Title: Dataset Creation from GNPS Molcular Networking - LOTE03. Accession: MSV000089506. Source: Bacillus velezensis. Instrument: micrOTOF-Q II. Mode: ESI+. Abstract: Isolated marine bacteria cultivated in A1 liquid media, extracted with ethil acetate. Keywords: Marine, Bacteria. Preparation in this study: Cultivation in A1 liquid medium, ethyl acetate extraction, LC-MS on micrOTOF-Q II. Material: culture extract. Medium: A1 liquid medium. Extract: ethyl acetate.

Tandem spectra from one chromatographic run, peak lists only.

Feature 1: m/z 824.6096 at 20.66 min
short (up to 10%): m/z 324.2773; 342.2852; 385.2722; 418.3191; 436.3324; 438.3214
medium (10 to 40%): m/z 323.2741; 341.2827; 435.3275
tall (over 40%): m/z 416.3153; 417.3168; 434.3255

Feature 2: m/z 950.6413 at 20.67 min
short (up to 10%): m/z 319.2418; 337.2533; 338.2563; 358.2736; 373.2789; 374.2761; 375.2719; 413.2659; 508.3090; 563.3607
medium (10 to 40%): m/z 357.2701; 565.3096
tall (over 40%): m/z 355.2618; 356.2655; 560.3564; 561.3609; 562.3609

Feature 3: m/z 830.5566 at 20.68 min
short (up to 10%): m/z 268.2582; 369.2672; 370.2796; 382.2415; 386.2709; 387.2682; 400.2503; 408.3088; 413.2567; 422.2681; 423.2967; 444.2816
medium (10 to 40%): m/z 299.2570; 300.2573; 442.2789; 443.2722
tall (over 40%): m/z 440.2757; 441.2782

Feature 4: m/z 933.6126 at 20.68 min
short (up to 10%): m/z 337.2392; 358.2744; 391.2898; 392.2790; 402.3531; 508.2984; 509.2851; 511.2575; 529.1068; 546.2451
medium (10 to 40%): m/z 357.2701; 375.2748; 544.3364; 545.3278
tall (over 40%): m/z 355.2648; 356.2656; 373.2737; 374.2713

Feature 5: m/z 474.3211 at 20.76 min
short (up to 10%): m/z 427.0825; 440.0643
medium (10 to 40%): m/z 105.0646; 321.2595; 323.2373; 332.0545; 339.2669; 369.2498; 375.0660; 408.0547; 415.3052; 454.4292; 455.0528; 455.4565; 457.2507; 472.2063
tall (over 40%): m/z 414.3014; 426.0683

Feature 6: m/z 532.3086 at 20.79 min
short (up to 10%): m/z 99.0223; 121.0468; 355.2609; 381.2480; 480.2929; 495.4590; 497.2751; 498.2986; 499.3030; 515.2802; 517.3040
medium (10 to 40%): m/z 120.0374; 126.0331; 496.2819; 514.2851; 516.3074
tall (over 40%): m/z 530.2827; 532.3063

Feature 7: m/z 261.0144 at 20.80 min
medium (10 to 40%): m/z 91.0458; 94.9813; 98.0203; 106.0234; 107.0419; 110.0325; 113.0439; 116.0372; 136.9999; 140.9905; 142.0441
tall (over 40%): m/z 97.0075; 99.0193; 105.0262; 108.9998; 111.0221; 123.0298; 126.0299

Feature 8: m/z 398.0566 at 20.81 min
short (up to 10%): m/z 105.0596; 110.0119; 111.0221; 121.0589; 123.0240; 125.0355; 138.0492; 321.2241; 349.2157; 364.2193; 367.2277; 382.2371
medium (10 to 40%): m/z 124.0320; 262.0059; 263.0060
tall (over 40%): m/z 261.0069

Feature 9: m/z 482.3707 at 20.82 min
medium (10 to 40%): m/z 95.0759; 300.1472; 311.2188; 365.1867; 370.2910; 387.2727; 394.2733; 409.3131; 440.2816; 450.4305; 466.3487; 480.2503; 482.3688
tall (over 40%): m/z 115.0689; 157.1277; 369.2770; 422.2689; 465.3349

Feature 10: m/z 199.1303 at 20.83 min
short (up to 10%): m/z 89.0244; 93.0377; 107.0667; 108.0394; 113.0738; 117.0499; 127.0439; 139.0899; 141.0690; 142.0635; 152.0748; 155.0727
medium (10 to 40%): m/z 91.0486; 103.0460; 104.0452; 116.0517
tall (over 40%): m/z 102.0387; 115.0505

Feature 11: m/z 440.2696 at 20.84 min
short (up to 10%): m/z 95.0807; 105.0674; 107.0814; 119.0826; 272.1630; 305.1291; 394.2693
medium (10 to 40%): m/z 277.1283; 284.1664; 324.1948; 368.3024; 369.2934; 385.3100; 386.3120; 404.2539; 423.2610
tall (over 40%): m/z 367.2968; 422.2690

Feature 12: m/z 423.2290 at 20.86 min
short (up to 10%): m/z 91.0469; 115.0463; 117.0565; 130.0665; 132.0779; 143.0732; 159.0890; 286.0870; 289.1603; 355.2689; 380.1513; 381.1590; 405.1338; 407.1333
medium (10 to 40%): m/z 278.1344; 288.1566; 305.1329
tall (over 40%): m/z 277.1312

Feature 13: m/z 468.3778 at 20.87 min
short (up to 10%): m/z 105.0635; 121.0997; 325.2750; 355.2552; 369.2706; 379.2908; 387.2804; 399.3109; 414.3036; 466.3536
medium (10 to 40%): m/z 277.1299; 395.2913; 396.2972; 398.3099; 413.3055; 416.3120
tall (over 40%): m/z 397.3094; 415.3205

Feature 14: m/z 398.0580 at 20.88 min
short (up to 10%): m/z 91.0463; 95.0795; 98.0910; 103.0527; 107.0768; 123.0228; 274.1732; 321.2386; 349.2206; 380.3453; 381.2915; 396.2446
medium (10 to 40%): m/z 124.0312; 262.0074; 263.0115; 364.2291; 382.2451
tall (over 40%): m/z 261.0077

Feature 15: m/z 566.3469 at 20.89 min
medium (10 to 40%): m/z 121.0946; 279.1950; 295.2002; 356.2762; 413.2839; 414.2915; 428.2369; 494.3153; 504.3021; 513.3022; 530.3273; 564.4736
tall (over 40%): m/z 337.2501; 355.2614; 412.2920; 430.2970; 431.2924; 512.3166

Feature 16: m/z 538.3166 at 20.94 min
short (up to 10%): m/z 104.0410; 280.1558; 308.1376; 325.2306; 404.1840; 414.3047; 520.2977
medium (10 to 40%): m/z 133.0481; 150.0487; 353.2585; 355.2477; 371.2624; 383.2313; 401.2203; 402.2234; 536.2697
tall (over 40%): m/z 132.0428; 538.3132

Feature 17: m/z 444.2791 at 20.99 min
short (up to 10%): m/z 91.0441; 106.0642; 109.0897; 117.0668; 118.0644; 121.0641; 276.2260; 347.3250; 352.1840; 389.3333; 396.2369; 410.2690; 414.2650; 427.2657; 442.2676
medium (10 to 40%): m/z 409.2650; 426.2607
tall (over 40%): m/z 408.2507

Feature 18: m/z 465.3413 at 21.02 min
short (up to 10%): m/z 105.0666; 301.2255; 323.2664; 330.0403; 354.1452; 369.2950; 371.2512; 395.2986; 397.3210; 411.2864; 414.2860; 429.2769; 430.2545; 447.2910; 463.2552
medium (10 to 40%): m/z 326.2763; 413.3032
tall (over 40%): m/z 325.2743

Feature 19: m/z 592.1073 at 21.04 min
short (up to 10%): m/z 355.2599; 373.2751; 397.0183; 408.0741; 440.0808; 441.0484; 455.0464; 457.2134; 561.1780; 573.3698; 574.1136; 574.4515; 575.1690; 576.3361; 589.3056; 590.1528; 590.3141
tall (over 40%): m/z 592.1002

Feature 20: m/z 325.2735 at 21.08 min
short (up to 10%): m/z 89.0306; 204.2238; 208.0863; 273.1762; 280.9542; 291.2538; 296.1840; 306.0969
medium (10 to 40%): m/z 91.0484; 105.0593; 121.0603; 149.0212; 269.2443; 275.1887; 289.1983; 306.2285; 323.2315
tall (over 40%): m/z 325.2722

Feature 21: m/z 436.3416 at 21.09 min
short (up to 10%): m/z 105.0646; 107.0800; 280.1422; 283.2002; 355.2559; 366.2866; 367.2995; 400.2842
medium (10 to 40%): m/z 365.2786; 384.2955; 385.3061; 436.3363
tall (over 40%): m/z 383.2944

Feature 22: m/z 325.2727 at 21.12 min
short (up to 10%): m/z 92.0571; 96.0844; 101.0756; 105.0553; 113.0827; 116.9661; 118.0560; 135.1109; 270.1402; 275.1591; 277.2036; 280.1336; 309.1516; 309.2864; 323.1029
medium (10 to 40%): m/z 290.1170
tall (over 40%): m/z 91.0460; 325.2690

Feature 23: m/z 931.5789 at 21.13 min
short (up to 10%): m/z 121.0807; 294.2662; 388.8314; 444.4043; 449.4282; 451.3349; 481.2545; 482.2281; 504.2647; 516.2881
medium (10 to 40%): m/z 327.2695; 430.4211; 431.4098; 468.2969
tall (over 40%): m/z 325.2756; 326.2719; 466.2818; 467.2899

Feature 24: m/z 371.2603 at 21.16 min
short (up to 10%): m/z 91.0477; 95.0785; 103.0509; 105.0678; 107.0837; 109.0963; 119.0817; 122.0657; 147.0820; 284.2658; 304.2130; 336.2372; 354.2473; 355.2554
medium (10 to 40%): m/z 283.2613; 335.2395; 353.2440
tall (over 40%): m/z 121.0626

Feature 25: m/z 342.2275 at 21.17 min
short (up to 10%): m/z 116.0639; 137.1285; 296.3021; 307.1451; 325.2038; 326.1832
medium (10 to 40%): m/z 92.0496; 163.0788; 283.2012
tall (over 40%): m/z 91.0474

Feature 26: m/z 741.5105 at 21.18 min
short (up to 10%): m/z 109.0902; 122.0705; 287.2027; 335.2399; 354.2434; 369.2276; 370.1552; 394.2303; 397.3118; 412.2688; 430.4183
medium (10 to 40%): m/z 121.0600; 353.2476; 372.2598
tall (over 40%): m/z 371.2549

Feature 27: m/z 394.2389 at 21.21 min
medium (10 to 40%): m/z 106.0739; 271.0674; 272.0951; 273.1182; 287.1138; 301.1064; 313.2512; 342.1631; 357.1877; 364.1557; 374.1771; 376.3762; 378.2298
tall (over 40%): m/z 375.1700; 376.2183; 377.2306; 392.1785; 394.2410

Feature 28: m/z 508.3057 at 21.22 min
short (up to 10%): m/z 97.0582; 105.0600; 107.0826; 119.0806; 325.2860; 354.2528; 373.2489; 470.3647; 471.3674; 491.2958; 492.2973; 506.3053
medium (10 to 40%): m/z 335.2383; 353.2495; 372.2595; 508.3065
tall (over 40%): m/z 371.2554; 490.2969

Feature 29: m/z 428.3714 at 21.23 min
short (up to 10%): m/z 262.1048; 275.1950; 287.2077; 290.1060; 355.2657; 373.2732; 395.4078; 409.1564; 409.2983; 411.3291
medium (10 to 40%): m/z 289.0925; 310.2801; 376.3960; 413.4136
tall (over 40%): m/z 309.2757; 394.4036; 412.4120; 428.3673

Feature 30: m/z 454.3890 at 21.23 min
medium (10 to 40%): m/z 95.0820; 105.0689; 107.0802; 109.0984; 119.0874; 121.0981; 339.2536; 358.2721; 366.3290; 376.2179; 384.3404; 402.3692; 452.2926; 452.3936
tall (over 40%): m/z 357.2740; 365.3159; 383.3333; 401.3679

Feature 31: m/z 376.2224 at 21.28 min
short (up to 10%): m/z 256.1887; 285.2687; 315.1733; 325.2568; 358.2673; 359.1533
medium (10 to 40%): m/z 95.0813; 105.0680; 272.2088; 329.0857; 338.2057; 356.2410; 357.2683; 359.2870; 367.7937; 374.1926
tall (over 40%): m/z 271.2107; 343.2600

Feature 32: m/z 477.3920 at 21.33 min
short (up to 10%): m/z 105.0629; 109.0938; 279.2002; 320.2164; 336.1276; 407.2680; 421.4181; 425.2890; 439.4184; 457.4264; 459.2976; 460.1978; 461.2726; 474.4656; 475.2174
medium (10 to 40%): m/z 348.2172; 475.4420
tall (over 40%): m/z 477.3878

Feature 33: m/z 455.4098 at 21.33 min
medium (10 to 40%): m/z 91.0476; 105.0662; 107.0851; 121.1017; 320.1849; 381.3169; 384.3463; 394.2336; 399.3207; 402.3736; 412.2489; 453.3447
tall (over 40%): m/z 95.0821; 109.0968; 382.3208; 383.3491; 400.3287; 401.3712

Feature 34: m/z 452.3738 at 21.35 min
short (up to 10%): m/z 95.0770; 105.0692; 107.0848; 109.0987; 271.2046; 320.1892; 325.2488; 363.3073; 364.3064; 379.2947; 383.3312; 397.3053; 401.3722; 452.3743
medium (10 to 40%): m/z 382.3161; 399.3225; 400.3252
tall (over 40%): m/z 381.3135

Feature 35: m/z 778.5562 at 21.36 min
short (up to 10%): m/z 351.3052; 353.2302; 355.2468; 356.2464; 361.1517; 373.2616; 412.2383; 418.2263; 434.2404; 441.2626; 476.2219; 526.2446; 606.5167; 644.2816; 762.5122; 763.5484
medium (10 to 40%): m/z 761.5299
tall (over 40%): m/z 778.5471

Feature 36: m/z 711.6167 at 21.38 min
short (up to 10%): m/z 285.2453; 299.2674; 315.2973; 327.3032; 411.3352; 412.2293; 522.4727; 622.5249; 695.3308; 709.3714
medium (10 to 40%): m/z 95.0798; 105.0650; 109.0965; 585.5273; 586.5276; 621.5616
tall (over 40%): m/z 603.5491; 604.5412

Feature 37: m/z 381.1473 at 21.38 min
short (up to 10%): m/z 105.0642; 275.0941; 276.0956; 286.0821; 287.0783; 288.0876; 318.1112; 321.1225; 346.1220; 362.1739; 365.1452; 365.2672; 366.2459
medium (10 to 40%): m/z 303.1076; 345.1204; 364.1393; 381.1498
tall (over 40%): m/z 363.1321

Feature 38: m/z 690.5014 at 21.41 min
short (up to 10%): m/z 265.1645; 292.1063; 299.2066; 301.1213; 348.2082; 353.2170; 355.2614; 356.2603; 441.2561; 485.2885; 547.3365; 672.3804; 675.4706; 688.4208
medium (10 to 40%): m/z 300.1263; 674.4701
tall (over 40%): m/z 673.4699; 690.4956

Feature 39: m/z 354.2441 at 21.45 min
medium (10 to 40%): m/z 104.0430; 106.0788; 107.0752; 117.0688; 130.0671; 282.1858; 284.1620; 286.1771; 308.1211; 309.1302; 309.2691; 312.2268; 319.2289; 326.2397; 336.2189; 352.1550
tall (over 40%): m/z 105.0487; 134.0595

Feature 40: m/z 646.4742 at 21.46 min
short (up to 10%): m/z 309.1837; 353.2168; 484.1285; 490.2883; 497.3715; 503.3006; 504.3145; 510.3177; 613.3068; 631.4368; 643.2766; 644.3475; 644.5260
medium (10 to 40%): m/z 508.3096; 509.3059; 630.4472
tall (over 40%): m/z 629.4432; 646.4702

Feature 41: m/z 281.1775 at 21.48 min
short (up to 10%): m/z 108.0632; 110.0486; 118.0547; 262.9341; 265.2529
medium (10 to 40%): m/z 90.9608; 92.0546; 97.0548; 109.0866; 115.0543; 120.0862; 122.1203; 149.0206; 150.0754; 262.1147; 263.1031; 279.0861
tall (over 40%): m/z 91.0459

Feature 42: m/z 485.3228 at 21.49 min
medium (10 to 40%): m/z 95.0773; 299.1985; 351.1008; 356.2488; 394.2383; 409.2837; 431.2744; 434.4055; 449.2537; 450.4246; 468.3203; 469.2798; 470.4461; 471.3038; 483.2079
tall (over 40%): m/z 467.3076; 468.4341; 469.4393

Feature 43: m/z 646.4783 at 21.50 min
short (up to 10%): m/z 309.1890; 315.0953; 327.1779; 353.2335; 355.2566; 397.2434; 441.2587; 454.3499; 490.2831; 503.3035; 508.2889; 585.4418; 629.6659; 631.4460; 644.3177
medium (10 to 40%): m/z 630.4489
tall (over 40%): m/z 629.4501; 646.4733

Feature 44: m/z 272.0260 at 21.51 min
short (up to 10%): m/z 98.0004; 123.0166; 134.0055; 135.0251; 167.9896; 240.0394; 241.9891; 245.9960
medium (10 to 40%): m/z 91.0444; 97.0057; 104.0466; 136.0272; 243.9909; 255.9921; 258.0019; 258.9861; 270.3214
tall (over 40%): m/z 257.0001

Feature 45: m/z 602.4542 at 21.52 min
short (up to 10%): m/z 101.0573; 371.2394; 373.2962; 397.2520; 412.3044; 414.3051; 415.2519; 453.3483; 497.3495; 584.3617; 599.2846
medium (10 to 40%): m/z 355.2560; 459.2798; 586.4229; 587.4125; 600.4082
tall (over 40%): m/z 585.4189; 602.4463

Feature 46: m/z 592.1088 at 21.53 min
medium (10 to 40%): m/z 315.0805; 365.0463; 408.0627; 409.0874; 420.2757; 441.0609; 442.0446; 448.1057; 485.0616; 526.0769
tall (over 40%): m/z 456.0711; 457.0721; 484.0708; 527.0833; 547.1194; 574.0833; 576.0953; 590.0751

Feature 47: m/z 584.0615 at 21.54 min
short (up to 10%): m/z 120.0389; 255.9921; 327.9697; 354.0201; 385.9822; 387.9849; 401.0087; 428.9929; 448.0146; 548.3452; 567.3609; 569.5051; 582.3442
medium (10 to 40%): m/z 420.0217; 421.0199; 447.0199; 568.4905
tall (over 40%): m/z 419.0164

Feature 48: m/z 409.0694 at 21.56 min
short (up to 10%): m/z 167.9961; 255.9906; 256.9973; 270.0078; 271.0107; 341.0402; 342.0455; 343.0469; 345.0397; 360.0585; 407.0509
medium (10 to 40%): m/z 273.0248; 274.0175
tall (over 40%): m/z 272.0224

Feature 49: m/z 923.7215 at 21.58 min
medium (10 to 40%): m/z 95.0827; 109.0941; 123.1127; 272.0257; 313.2772; 342.3468; 407.0431; 430.4383; 454.3013; 466.2843; 538.3892; 675.5148; 797.6513; 800.6346; 817.6605; 889.7123
tall (over 40%): m/z 798.6441; 799.6508

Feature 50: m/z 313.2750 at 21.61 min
tall (over 40%): m/z 91.0518; 95.0776; 97.0982; 99.0438; 100.0115; 104.0441; 105.0650; 107.0827; 113.0870; 155.0575; 259.1604; 263.1319; 269.2154; 275.0705; 277.2287; 278.2185; 296.3114; 311.1914

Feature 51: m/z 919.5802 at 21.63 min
medium (10 to 40%): m/z 109.0972; 272.0158; 315.2805; 326.2816; 327.2909; 456.3034; 468.2930; 469.3222; 815.6550; 887.7085
tall (over 40%): m/z 313.2720; 314.2738; 325.2746; 454.2867; 455.2939; 466.2885; 467.2927; 797.6426

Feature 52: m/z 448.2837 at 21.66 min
medium (10 to 40%): m/z 109.0988; 120.0390; 291.1843; 394.2660
tall (over 40%): m/z 95.0798; 283.1365; 295.2266; 313.0619; 321.2433; 339.2554; 373.1680; 395.3042; 396.2797; 411.2216; 414.3123; 415.2701; 431.3076; 433.2627

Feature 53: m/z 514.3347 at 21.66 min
short (up to 10%): m/z 105.0653; 107.0837; 119.0822; 319.2387; 337.2489; 357.2674; 374.2745; 461.2697; 497.3703
medium (10 to 40%): m/z 356.2656; 373.2730
tall (over 40%): m/z 355.2635

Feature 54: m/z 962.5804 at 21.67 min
short (up to 10%): m/z 294.2804; 295.2746; 327.2805; 448.2821; 449.2864
medium (10 to 40%): m/z 325.2729; 326.2733; 468.2994
tall (over 40%): m/z 466.2894; 467.2946

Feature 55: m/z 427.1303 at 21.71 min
medium (10 to 40%): m/z 283.1798; 292.0794; 307.1179; 308.1306; 335.1140; 355.2603; 373.2703; 381.1179; 390.2461; 394.3972; 408.2482; 409.3089; 411.3928; 412.4157
tall (over 40%): m/z 291.0793; 409.1167; 410.3879; 427.1356

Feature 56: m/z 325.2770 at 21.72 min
medium (10 to 40%): m/z 95.0641; 96.0333; 102.9735; 120.0618; 128.0742; 161.0093; 263.1678; 270.1137; 279.0899; 280.1342; 289.2203; 290.2305; 291.2325; 307.2670
tall (over 40%): m/z 105.0647; 308.1566; 310.1830; 325.2729

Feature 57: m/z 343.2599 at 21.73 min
short (up to 10%): m/z 91.0449; 94.0527; 107.0664; 109.1005; 137.1259; 141.1001; 163.0747; 275.1920; 282.2774; 291.2256; 296.3060; 301.2253; 309.2746; 332.0501; 341.1478
medium (10 to 40%): m/z 95.0786; 284.2101
tall (over 40%): m/z 283.1987

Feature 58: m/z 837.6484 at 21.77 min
short (up to 10%): m/z 105.0644; 121.0883; 198.0836; 305.1898; 401.2571; 424.3882; 466.3063; 470.3341; 647.4927; 747.5980; 748.6128
medium (10 to 40%): m/z 95.0787; 109.0995; 325.2739; 538.4031; 731.5998
tall (over 40%): m/z 729.5767; 730.5806

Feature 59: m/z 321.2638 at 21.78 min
medium (10 to 40%): m/z 110.0972; 115.0584; 144.0973; 148.0276; 255.1801; 270.0358; 276.1035; 278.0896; 287.2200; 303.1772; 305.1309
tall (over 40%): m/z 109.1006; 111.1113; 116.0483; 134.0663; 260.1153; 301.2314; 319.2314

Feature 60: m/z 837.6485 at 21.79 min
short (up to 10%): m/z 634.4875; 749.5994
medium (10 to 40%): m/z 95.0797; 109.0969; 197.0755; 285.2635; 325.2816; 401.2847; 466.2932; 470.3343; 478.4452; 533.4902; 537.3880; 580.4473; 730.8838
tall (over 40%): m/z 729.5754; 730.5893; 731.5823

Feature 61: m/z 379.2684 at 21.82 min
tall (over 40%): m/z 91.0444; 107.0858; 120.0376; 281.0273; 302.1973; 316.1971; 320.1852; 324.1290; 331.0757; 333.1025; 343.1824; 347.1296; 350.2777; 359.2917; 360.2079; 362.1934; 377.0986; 377.2554

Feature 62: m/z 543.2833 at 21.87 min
short (up to 10%): m/z 277.0604; 278.0701; 279.0702; 291.0781; 293.0854; 333.1284; 335.2319; 354.2514; 361.1562; 489.3057; 501.3072; 507.3012; 524.4739; 525.2789
medium (10 to 40%): m/z 372.2644
tall (over 40%): m/z 353.2453; 371.2549; 543.2844

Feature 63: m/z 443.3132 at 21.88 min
tall (over 40%): m/z 91.0463; 273.9899; 277.1594; 291.2053; 306.1124; 322.2045; 341.1764; 342.2588; 348.1917; 353.2489; 369.2441; 371.2623; 388.2317; 401.2799; 410.2245; 423.1782; 424.2882; 441.2564

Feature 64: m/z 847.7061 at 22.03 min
medium (10 to 40%): m/z 300.2551; 325.2604; 353.2621; 381.2714; 416.1045; 445.4691; 446.4457; 477.1689; 479.1595; 480.2204; 482.4323; 483.3032; 558.2692; 692.3807; 694.1837
tall (over 40%): m/z 371.2672; 372.2472; 479.3226

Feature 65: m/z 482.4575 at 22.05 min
short (up to 10%): m/z 103.0760; 110.0535; 260.0980; 276.1360; 290.1278; 294.1158; 302.2167; 318.0900; 325.2760; 348.1122; 373.2483; 431.3027; 447.4375; 464.2702; 480.2372
medium (10 to 40%): m/z 307.2262; 464.4491
tall (over 40%): m/z 482.4547

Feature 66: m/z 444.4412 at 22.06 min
short (up to 10%): m/z 132.0323; 291.1959; 364.3910; 378.4150; 391.4153; 408.2060; 409.2415; 425.3160; 427.2617; 428.4382
medium (10 to 40%): m/z 390.4182; 409.4185; 426.2354; 427.4305; 442.2529
tall (over 40%): m/z 408.4170; 426.4253; 444.4406

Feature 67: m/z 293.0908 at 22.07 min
medium (10 to 40%): m/z 91.0481; 99.0898; 102.0392; 134.0631; 143.0740; 144.1410; 262.1042; 275.2418; 276.0789; 276.2084; 291.0983
tall (over 40%): m/z 105.0589; 130.0618; 227.9039; 259.2110; 261.0960; 265.0920; 291.2571

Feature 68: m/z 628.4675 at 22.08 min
tall (over 40%): m/z 264.1040; 275.1666; 288.0982; 289.1268; 317.1936; 339.2416; 350.1252; 350.1993; 356.2762; 405.2329; 456.2460; 490.2125; 491.1406; 509.2104; 526.2660; 592.3164; 611.4161; 626.4595

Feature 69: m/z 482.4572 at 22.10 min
short (up to 10%): m/z 96.0730; 285.1094; 313.2714; 390.2234; 408.2512; 416.4124; 426.2724; 427.3129; 444.3113; 445.3132; 446.4339; 447.4109; 466.4198; 467.3376; 480.2875
medium (10 to 40%): m/z 464.4415; 465.4515
tall (over 40%): m/z 482.4535

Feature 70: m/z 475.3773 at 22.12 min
short (up to 10%): m/z 313.2764; 349.1293; 371.2610; 376.3879; 377.3970; 395.4210; 416.2270; 443.3104; 455.4268; 473.2086; 473.4292
medium (10 to 40%): m/z 415.2213; 434.2335
tall (over 40%): m/z 433.2312; 475.3722

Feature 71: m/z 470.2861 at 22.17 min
short (up to 10%): m/z 105.0672; 107.0799; 119.0739; 132.0736; 220.0939; 276.1658; 326.2029; 338.2077; 416.2601; 436.2656; 454.2953
medium (10 to 40%): m/z 106.0635; 118.0635; 435.2700; 453.2777; 470.2854
tall (over 40%): m/z 434.2661; 452.2781

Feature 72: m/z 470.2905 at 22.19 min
short (up to 10%): m/z 105.0626; 106.0586; 107.0796; 119.0707; 132.0802; 133.0898; 158.0965; 276.1587; 416.2565; 436.2848; 454.2861; 454.3967
medium (10 to 40%): m/z 118.0609; 435.2714; 453.2820; 470.2917
tall (over 40%): m/z 434.2680; 452.2812

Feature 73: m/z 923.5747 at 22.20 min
short (up to 10%): m/z 283.2818; 315.2753; 316.2844; 394.2452; 436.2818; 437.2778; 438.3091; 457.2992; 472.4215; 483.4338; 500.4604
medium (10 to 40%): m/z 313.2724; 314.2667; 456.2953; 482.4556
tall (over 40%): m/z 454.2901; 455.2935

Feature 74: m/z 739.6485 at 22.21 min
short (up to 10%): m/z 107.0781; 123.1144; 353.3311; 367.3349; 407.3730; 435.3867; 463.4312
medium (10 to 40%): m/z 95.0776; 109.1008; 121.0979; 313.2859; 371.2586; 454.3103; 531.4907; 615.5874; 631.5803
tall (over 40%): m/z 613.5733; 614.5729
